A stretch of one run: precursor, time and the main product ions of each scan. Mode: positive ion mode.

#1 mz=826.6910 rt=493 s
(184.073,29)
(654.615,13)
(778.604,31)
(815.698,100)
(816.703,5)

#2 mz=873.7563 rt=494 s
(184.073,16)
(815.699,100)
(873.750,15)

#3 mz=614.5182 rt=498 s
(100.113,6)
(264.268,2)
(313.273,42)
(327.289,18)
(341.305,45)
(579.534,100)
(597.548,5)
(614.524,23)

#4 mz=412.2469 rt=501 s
(55.061,2)
(83.087,10)
(88.111,4)
(100.114,100)
(313.247,3)
(337.192,3)
(395.272,3)
(412.246,78)

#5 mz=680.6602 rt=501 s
(59.062,10)
(100.113,5)
(264.267,1)
(383.318,2)
(409.333,1)
(491.417,4)
(495.271,6)
(551.329,6)
(580.602,2)
(581.609,3)
(604.601,4)
(607.388,9)
(617.594,2)
(644.630,1)
(645.604,1)
(662.644,11)
(663.454,26)
(680.658,100)

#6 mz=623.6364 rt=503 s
(252.268,2)
(253.272,2)
(264.268,28)
(265.272,24)
(282.279,4)
(283.282,4)
(575.596,3)
(587.595,11)
(605.605,100)

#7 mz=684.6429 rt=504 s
(88.076,1)
(252.269,1)
(264.268,2)
(264.284,1)
(265.252,1)
(280.259,1)
(282.278,6)
(300.290,4)
(318.306,1)
(368.404,1)
(384.395,1)
(605.550,4)
(630.623,1)
(630.640,1)
(648.629,13)
(666.642,37)
(666.705,1)
(684.650,100)

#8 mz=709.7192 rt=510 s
(59.063,44)
(60.066,4)
(88.114,44)
(100.112,2)
(224.236,3)
(236.236,9)
(264.267,5)
(586.591,2)
(604.607,100)
(608.416,3)
(610.623,24)
(622.609,39)
(622.638,2)
(632.625,7)
(646.602,2)
(664.463,6)
(691.670,2)
(707.395,4)

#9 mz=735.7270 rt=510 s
(88.113,25)
(184.070,2)
(250.257,1)
(262.253,11)
(264.270,2)
(278.286,1)
(280.266,2)
(282.277,2)
(339.289,1)
(600.609,2)
(612.612,4)
(618.617,9)
(628.623,1)
(630.617,56)
(636.629,7)
(648.629,21)
(718.556,1)
(735.732,100)

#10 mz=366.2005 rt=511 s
(59.058,2)
(88.113,26)
(102.092,2)
(102.128,3)
(179.078,2)
(181.053,2)
(181.079,2)
(201.050,11)
(223.100,3)
(223.118,6)
(265.124,2)
(279.095,100)
(282.188,10)
(296.916,3)
(324.193,5)
(331.956,3)
(349.281,4)
(366.199,39)

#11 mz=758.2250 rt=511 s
(147.063,2)
(184.074,3)
(207.031,1)
(221.084,4)
(266.998,1)
(281.052,14)
(295.102,1)
(326.965,1)
(341.019,8)
(355.072,5)
(369.122,1)
(415.033,3)
(415.069,1)
(429.090,9)
(474.992,1)
(503.107,12)
(741.184,1)
(758.219,100)

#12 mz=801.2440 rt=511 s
(59.063,11)
(184.073,31)
(219.167,3)
(219.180,7)
(801.247,100)

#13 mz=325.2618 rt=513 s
(88.077,10)
(88.114,100)
(100.115,11)
(121.100,12)
(139.011,15)
(181.064,12)
(181.135,9)
(182.051,12)
(196.149,13)
(197.130,10)
(208.165,35)
(223.113,24)
(238.151,10)
(242.188,25)
(283.149,11)
(283.178,29)
(308.205,16)
(325.266,57)

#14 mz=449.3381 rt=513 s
(59.063,43)
(59.083,6)
(283.146,4)
(324.132,3)
(350.345,18)
(366.198,2)
(366.220,3)
(389.255,7)
(428.828,2)
(449.337,100)

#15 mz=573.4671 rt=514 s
(59.065,32)
(191.070,6)
(573.465,100)

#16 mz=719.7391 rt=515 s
(88.113,26)
(184.072,4)
(264.267,3)
(282.279,6)
(283.275,2)
(308.285,2)
(339.284,6)
(340.292,2)
(463.348,2)
(589.464,3)
(614.620,11)
(618.613,15)
(620.627,3)
(632.632,45)
(651.662,2)
(656.635,4)
(702.592,2)
(719.733,100)

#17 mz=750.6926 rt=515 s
(88.114,6)
(100.113,2)
(266.287,1)
(284.294,3)
(285.300,1)
(302.304,1)
(310.309,5)
(387.285,1)
(615.627,3)
(632.630,10)
(633.633,59)
(645.630,1)
(650.641,18)
(651.646,100)
(663.635,2)

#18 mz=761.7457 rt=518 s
(184.074,55)
(185.076,9)
(264.269,14)
(278.286,3)
(282.279,3)
(310.310,3)
(337.274,2)
(614.639,2)
(626.625,10)
(644.634,100)
(662.647,30)
(744.549,5)
(761.752,24)

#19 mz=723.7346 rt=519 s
(88.113,29)
(250.253,4)
(252.267,1)
(264.268,11)
(266.287,1)
(282.279,2)
(284.296,2)
(302.306,1)
(369.355,1)
(370.352,1)
(588.602,2)
(600.606,7)
(606.615,5)
(618.617,66)
(624.625,38)
(636.627,23)
(663.443,1)
(723.732,100)

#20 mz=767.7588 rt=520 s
(88.114,3)
(132.138,16)
(184.072,2)
(282.281,2)
(300.289,1)
(308.297,6)
(309.296,7)
(310.313,3)
(318.302,1)
(361.274,4)
(362.282,4)
(632.640,2)
(650.639,32)
(668.656,100)
(680.651,1)
(708.503,1)
(709.363,2)
(767.758,39)

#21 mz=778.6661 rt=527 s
(100.112,2)
(209.013,3)
(221.047,10)
(235.034,2)
(237.041,2)
(461.287,4)
(473.331,23)
(489.326,2)
(547.471,3)
(660.645,3)
(713.578,4)
(725.582,2)
(725.610,7)
(731.595,2)
(741.257,2)
(743.620,71)
(761.630,7)
(778.658,100)

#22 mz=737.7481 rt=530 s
(88.113,40)
(252.268,1)
(264.268,18)
(282.279,3)
(602.623,2)
(614.623,7)
(620.634,1)
(632.633,90)
(638.647,4)
(650.643,32)
(702.577,1)
(737.746,100)

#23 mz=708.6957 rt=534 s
(59.063,15)
(264.268,1)
(409.330,2)
(411.347,5)
(435.347,4)
(437.362,1)
(549.486,1)
(575.503,3)
(603.527,1)
(609.634,3)
(614.624,1)
(632.632,4)
(650.642,1)
(673.589,1)
(706.430,1)
(708.696,100)

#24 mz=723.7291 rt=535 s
(59.063,2)
(74.098,11)
(88.113,3)
(252.265,1)
(264.268,8)
(282.279,3)
(602.621,2)
(606.609,1)
(608.568,3)
(614.627,4)
(618.638,2)
(624.643,1)
(632.632,45)
(636.648,3)
(650.645,18)
(663.453,3)
(706.492,2)
(723.731,100)

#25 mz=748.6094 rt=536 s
(184.073,7)
(312.330,1)
(364.259,1)
(369.355,1)
(432.349,11)
(607.543,1)
(628.446,1)
(629.516,1)
(629.547,3)
(631.603,1)
(648.461,7)
(649.467,32)
(661.661,2)
(688.593,1)
(705.470,1)
(731.493,1)
(731.607,2)
(748.612,100)

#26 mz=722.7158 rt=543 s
(59.063,10)
(264.267,1)
(369.352,3)
(423.350,1)
(425.360,1)
(521.455,1)
(561.482,1)
(575.499,1)
(605.643,1)
(607.566,1)
(622.645,2)
(623.653,9)
(646.650,3)
(664.662,1)
(704.685,1)
(720.411,1)
(722.712,100)

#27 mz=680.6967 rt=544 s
(59.063,10)
(367.340,8)
(369.353,20)
(370.349,3)
(407.338,3)
(439.205,4)
(495.266,16)
(551.327,18)
(565.529,3)
(607.392,25)
(645.564,6)
(645.590,5)
(662.596,3)
(662.649,4)
(662.675,16)
(663.453,92)
(663.553,7)
(680.700,100)

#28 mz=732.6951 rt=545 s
(88.113,13)
(124.999,1)
(133.084,1)
(184.073,11)
(337.279,1)
(369.345,1)
(370.352,2)
(371.361,1)
(435.388,1)
(463.398,1)
(547.339,1)
(645.590,2)
(646.646,1)
(664.654,1)
(674.623,1)
(697.619,1)
(715.590,1)
(732.694,100)

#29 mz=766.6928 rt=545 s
(83.087,1)
(100.113,14)
(102.130,1)
(184.073,2)
(264.270,1)
(581.537,1)
(647.662,1)
(648.644,1)
(649.661,4)
(661.672,1)
(666.664,1)
(667.653,1)
(667.679,3)
(679.564,4)
(679.698,1)
(707.507,1)
(764.222,1)
(766.689,100)

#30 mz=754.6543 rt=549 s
(88.077,23)
(88.113,100)
(184.076,9)
(363.288,9)
(369.353,7)
(480.413,9)
(481.395,7)
(523.466,8)
(551.505,61)
(571.518,11)
(613.551,7)
(639.553,9)
(649.664,11)
(654.656,7)
(667.675,24)
(695.463,16)
(696.637,7)
(737.629,10)

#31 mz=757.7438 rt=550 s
(55.057,1)
(83.087,4)
(100.113,59)
(337.242,3)
(338.246,2)
(697.588,8)
(755.324,1)
(757.741,100)

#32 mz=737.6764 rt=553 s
(437.363,51)
(438.367,84)
(439.376,58)
(440.382,100)
(463.379,46)
(464.382,86)
(465.395,12)
(466.398,24)
(491.412,25)
(492.412,40)
(548.474,33)
(550.492,29)
(575.501,23)
(576.504,89)
(604.536,36)
(638.668,18)
(702.575,42)
(720.620,12)

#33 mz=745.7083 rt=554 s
(88.077,22)
(88.113,16)
(184.074,1)
(646.597,1)
(745.711,100)

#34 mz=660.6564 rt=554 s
(252.268,2)
(264.269,21)
(280.302,1)
(282.280,4)
(291.203,1)
(292.301,11)
(310.311,2)
(360.375,1)
(361.358,2)
(362.353,1)
(369.355,1)
(370.353,1)
(387.373,1)
(630.658,3)
(641.624,1)
(641.644,1)
(642.643,27)
(660.665,100)

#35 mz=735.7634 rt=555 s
(184.072,1)
(268.298,8)
(286.306,2)
(349.274,1)
(368.389,3)
(369.350,3)
(462.364,1)
(551.505,2)
(552.506,6)
(618.654,18)
(636.662,100)
(717.620,2)
(735.766,21)

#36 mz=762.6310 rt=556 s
(184.072,34)
(463.378,60)
(465.394,100)
(467.410,26)
(489.394,30)
(491.410,35)
(493.418,5)
(517.422,25)
(519.440,9)
(545.457,21)
(547.469,21)
(573.488,34)
(575.503,37)
(578.523,16)
(579.527,25)
(601.518,41)
(680.621,61)
(745.633,22)

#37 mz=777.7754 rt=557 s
(59.063,4)
(100.113,1)
(252.269,1)
(264.269,13)
(282.280,2)
(642.654,8)
(660.665,100)
(678.674,37)
(759.733,2)
(777.779,31)

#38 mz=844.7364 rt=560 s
(100.113,7)
(184.073,2)
(533.457,1)
(659.607,1)
(786.601,5)
(827.671,2)
(844.733,100)

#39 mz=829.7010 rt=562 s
(59.062,4)
(184.072,7)
(397.290,1)
(510.448,1)
(646.485,2)
(742.570,1)
(769.524,1)
(770.486,2)
(811.642,1)
(812.655,2)
(827.046,1)
(829.700,100)

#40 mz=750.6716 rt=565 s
(88.113,10)
(451.379,6)
(453.395,3)
(477.394,6)
(479.405,3)
(491.412,2)
(493.424,4)
(505.426,3)
(521.459,2)
(535.468,2)
(549.488,19)
(561.490,1)
(563.512,1)
(575.513,2)
(577.516,3)
(651.683,3)
(732.725,1)
(750.662,100)

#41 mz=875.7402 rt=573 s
(59.064,2)
(100.113,1)
(102.129,1)
(184.072,3)
(264.268,2)
(494.492,1)
(502.504,3)
(520.508,1)
(522.523,2)
(758.737,20)
(776.755,9)
(788.608,10)
(793.634,1)
(822.509,1)
(843.699,1)
(857.709,1)
(858.794,1)
(875.744,100)

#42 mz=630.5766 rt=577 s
(83.084,5)
(100.113,93)
(262.255,37)
(570.313,6)
(630.571,100)

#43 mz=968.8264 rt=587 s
(203.181,5)
(269.228,5)
(287.236,5)
(311.239,5)
(337.277,14)
(621.489,26)
(623.503,98)
(647.500,100)
(649.518,19)
(671.505,16)
(673.524,7)
(951.740,36)

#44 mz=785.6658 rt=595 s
(102.126,1)
(184.072,23)
(185.072,2)
(185.085,1)
(481.418,1)
(503.405,1)
(521.445,1)
(785.654,100)

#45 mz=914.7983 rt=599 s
(88.078,1)
(88.113,3)
(100.114,2)
(277.216,1)
(577.520,3)
(599.504,1)
(601.517,4)
(603.535,67)
(605.552,3)
(613.485,1)
(615.498,4)
(627.529,1)
(879.749,1)
(897.752,14)
(914.790,100)

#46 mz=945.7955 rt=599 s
(203.180,8)
(269.225,6)
(287.235,5)
(311.238,7)
(313.274,19)
(314.277,9)
(598.495,7)
(599.500,58)
(600.505,100)
(623.500,52)
(624.506,99)
(626.518,9)
(671.502,12)
(672.505,33)
(928.740,47)

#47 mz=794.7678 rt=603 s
(183.174,1)
(211.205,1)
(239.237,1)
(265.251,2)
(313.274,1)
(493.425,11)
(495.441,83)
(521.456,100)
(523.472,44)
(549.487,80)
(551.504,19)
(577.519,61)
(605.551,7)
(777.692,4)
(792.183,2)

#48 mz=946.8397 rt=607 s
(203.180,6)
(269.227,6)
(287.238,7)
(311.239,2)
(339.290,16)
(361.275,3)
(599.505,8)
(601.520,40)
(623.505,13)
(625.520,100)
(627.535,10)
(647.504,20)
(649.519,7)
(651.535,3)
(673.521,7)
(911.750,3)
(929.760,30)
(943.752,2)

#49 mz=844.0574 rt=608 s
(184.076,35)
(544.536,14)
(545.458,81)
(546.479,54)
(546.558,95)
(549.491,14)
(756.562,32)
(825.673,25)
(825.706,100)
(826.795,83)
(826.826,50)

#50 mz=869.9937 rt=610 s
(113.097,18)
(264.265,61)
(265.268,22)
(523.470,20)
(571.466,35)
(574.486,21)
(578.519,35)
(588.600,96)
(589.602,26)
(596.478,35)
(598.597,43)
(605.593,71)
(782.576,100)
(782.608,41)
(851.842,25)
(852.727,71)
(852.798,25)
(852.824,17)

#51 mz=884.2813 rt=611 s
(287.234,6)
(313.275,6)
(563.500,44)
(575.507,11)
(578.813,5)
(579.822,29)
(580.828,30)
(581.836,13)
(585.489,14)
(599.510,8)
(611.493,6)
(611.878,22)
(612.888,14)
(613.501,5)
(866.827,34)
(867.725,12)
(867.752,8)
(884.284,100)

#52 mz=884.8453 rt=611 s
(264.268,10)
(269.226,5)
(287.237,8)
(537.488,6)
(561.487,5)
(563.503,100)
(565.516,6)
(575.503,12)
(585.484,14)
(586.592,14)
(587.501,7)
(589.518,6)
(597.486,6)
(599.503,13)
(611.499,24)
(625.516,17)
(866.831,93)
(867.744,32)

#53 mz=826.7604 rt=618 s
(496.435,4)
(523.472,8)
(525.479,9)
(526.477,10)
(549.492,13)
(550.491,8)
(551.496,11)
(551.516,4)
(552.493,19)
(553.500,20)
(554.518,6)
(555.514,6)
(577.525,9)
(578.523,3)
(579.526,11)
(580.524,13)
(581.533,10)
(826.767,100)

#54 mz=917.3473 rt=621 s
(610.874,1)
(610.926,1)
(611.878,19)
(612.883,100)
(613.890,74)
(614.895,12)
(914.410,2)
(917.342,93)

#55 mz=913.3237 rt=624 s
(591.533,1)
(607.854,3)
(608.860,31)
(609.867,36)
(610.873,31)
(611.879,21)
(612.884,13)
(613.891,5)
(614.894,1)
(894.861,2)
(895.870,1)
(910.403,1)
(913.320,100)

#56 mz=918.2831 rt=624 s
(611.883,1)
(612.886,19)
(613.890,100)
(614.897,18)
(615.897,1)

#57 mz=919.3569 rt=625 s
(612.884,4)
(613.892,40)
(614.895,71)
(615.897,5)
(919.354,100)

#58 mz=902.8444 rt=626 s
(576.504,6)
(577.515,17)
(578.522,28)
(579.524,27)
(599.500,10)
(600.505,36)
(601.513,59)
(602.522,77)
(603.526,100)
(604.537,62)
(605.540,73)
(606.553,16)
(607.556,20)
(627.533,8)
(628.537,28)
(629.541,40)
(867.771,12)
(885.781,71)

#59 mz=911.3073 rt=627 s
(563.509,4)
(605.843,2)
(606.846,17)
(607.849,12)
(608.851,5)
(608.869,10)
(609.857,6)
(609.876,11)
(610.854,2)
(610.876,7)
(611.864,8)
(611.898,3)
(612.885,6)
(625.512,2)
(893.755,2)
(906.733,5)
(906.769,13)
(911.309,100)

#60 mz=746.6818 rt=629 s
(74.098,9)
(83.087,1)
(100.112,21)
(102.125,1)
(184.073,10)
(185.074,1)
(318.190,2)
(369.352,9)
(605.552,2)
(746.678,100)

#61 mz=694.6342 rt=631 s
(147.115,2)
(149.131,2)
(162.134,2)
(163.143,2)
(190.170,2)
(217.185,2)
(244.215,3)
(274.256,2)
(369.353,13)
(370.355,44)
(371.357,86)
(372.362,53)
(373.367,13)
(577.682,1)
(579.536,100)
(677.513,2)
(677.619,1)
(694.631,43)

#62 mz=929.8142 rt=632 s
(204.183,1)
(270.229,1)
(288.241,1)
(340.292,1)
(341.300,1)
(343.314,1)
(604.536,1)
(605.546,3)
(606.552,8)
(607.557,14)
(608.557,10)
(626.524,1)
(627.525,4)
(628.529,5)
(629.544,4)
(630.547,4)
(912.801,7)
(929.825,100)

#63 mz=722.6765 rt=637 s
(74.062,1)
(74.098,31)
(100.112,6)
(102.126,3)
(219.210,1)
(243.225,1)
(354.245,1)
(369.354,23)
(370.352,1)
(581.537,2)
(581.554,1)
(722.679,100)

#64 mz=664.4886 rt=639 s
(135.117,3)
(147.117,2)
(149.133,3)
(161.132,4)
(175.149,2)
(189.160,2)
(257.228,2)
(259.244,3)
(369.351,100)
(377.258,1)
(440.191,2)
(496.271,2)
(552.330,3)
(563.404,1)
(608.400,4)
(629.534,7)
(647.426,3)
(647.557,6)

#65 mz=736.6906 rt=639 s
(70.066,2)
(88.077,100)
(88.113,52)
(431.283,3)
(701.576,7)

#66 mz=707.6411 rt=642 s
(59.063,22)
(109.103,1)
(163.151,1)
(184.069,5)
(185.074,1)
(192.180,1)
(203.183,3)
(204.182,2)
(217.201,3)
(369.355,16)
(370.343,2)
(409.361,1)
(409.390,10)
(410.383,19)
(630.543,9)
(648.529,2)
(707.640,100)

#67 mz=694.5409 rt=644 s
(135.118,2)
(147.117,2)
(148.121,1)
(161.132,3)
(162.136,2)
(175.149,1)
(243.211,2)
(244.214,2)
(258.230,1)
(259.241,1)
(260.246,1)
(288.278,1)
(369.353,44)
(370.356,100)
(371.359,62)
(579.535,15)
(677.612,2)
(694.538,2)

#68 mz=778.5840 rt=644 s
(116.144,37)
(193.016,2)
(209.009,3)
(221.048,14)
(387.290,7)
(392.287,3)
(461.298,8)
(473.327,17)
(477.449,4)
(489.319,3)
(491.346,3)
(533.498,11)
(579.525,2)
(725.620,10)
(743.621,65)
(761.642,4)
(761.741,9)
(778.587,100)

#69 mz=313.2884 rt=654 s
(88.114,4)
(91.055,72)
(116.145,8)
(121.028,6)
(121.100,4)
(135.115,5)
(149.024,100)
(149.130,5)
(163.147,5)
(201.165,4)
(205.085,22)
(215.180,7)
(229.190,8)
(239.071,6)
(243.202,4)
(257.222,6)
(269.037,4)
(313.290,63)

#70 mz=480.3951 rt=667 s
(88.078,3)
(88.113,92)
(89.117,32)
(90.122,5)
(102.123,3)
(116.145,3)
(127.085,2)
(281.058,4)
(339.284,3)
(344.940,4)
(356.971,3)
(372.968,4)
(393.218,4)
(397.378,3)
(445.363,3)
(463.216,3)
(463.368,5)
(480.394,100)

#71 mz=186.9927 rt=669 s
(71.943,4)
(85.947,10)
(102.091,3)
(104.993,87)
(109.949,5)
(110.953,27)
(113.972,6)
(127.956,99)
(145.962,40)
(169.965,100)
(186.996,72)

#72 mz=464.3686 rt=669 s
(74.098,95)
(88.114,6)
(100.113,2)
(102.130,2)
(116.144,1)
(223.074,1)
(341.035,5)
(343.013,11)
(362.136,1)
(363.203,1)
(365.217,2)
(381.151,3)
(381.171,5)
(429.075,2)
(431.083,5)
(447.115,13)
(447.354,3)
(464.373,100)

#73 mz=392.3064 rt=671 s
(57.073,2)
(71.087,4)
(113.133,2)
(114.137,1)
(121.028,2)
(149.023,100)
(150.026,49)
(167.034,14)
(168.038,7)
(261.151,1)
(262.151,3)
(271.940,2)
(279.159,3)
(280.161,7)
(296.912,2)
(309.198,1)
(314.924,2)
(331.952,3)

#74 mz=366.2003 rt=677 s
(84.082,1)
(88.076,2)
(88.113,47)
(127.087,2)
(181.057,2)
(196.109,1)
(201.047,11)
(223.073,1)
(223.106,5)
(265.164,2)
(279.093,100)
(282.179,2)
(306.027,1)
(324.161,1)
(324.194,4)
(331.245,1)
(331.270,2)
(366.200,37)

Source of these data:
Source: Homo sapiens
Treatment: peak exercise
Clinical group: healthy control
Method: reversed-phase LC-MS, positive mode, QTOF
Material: plasma
Title: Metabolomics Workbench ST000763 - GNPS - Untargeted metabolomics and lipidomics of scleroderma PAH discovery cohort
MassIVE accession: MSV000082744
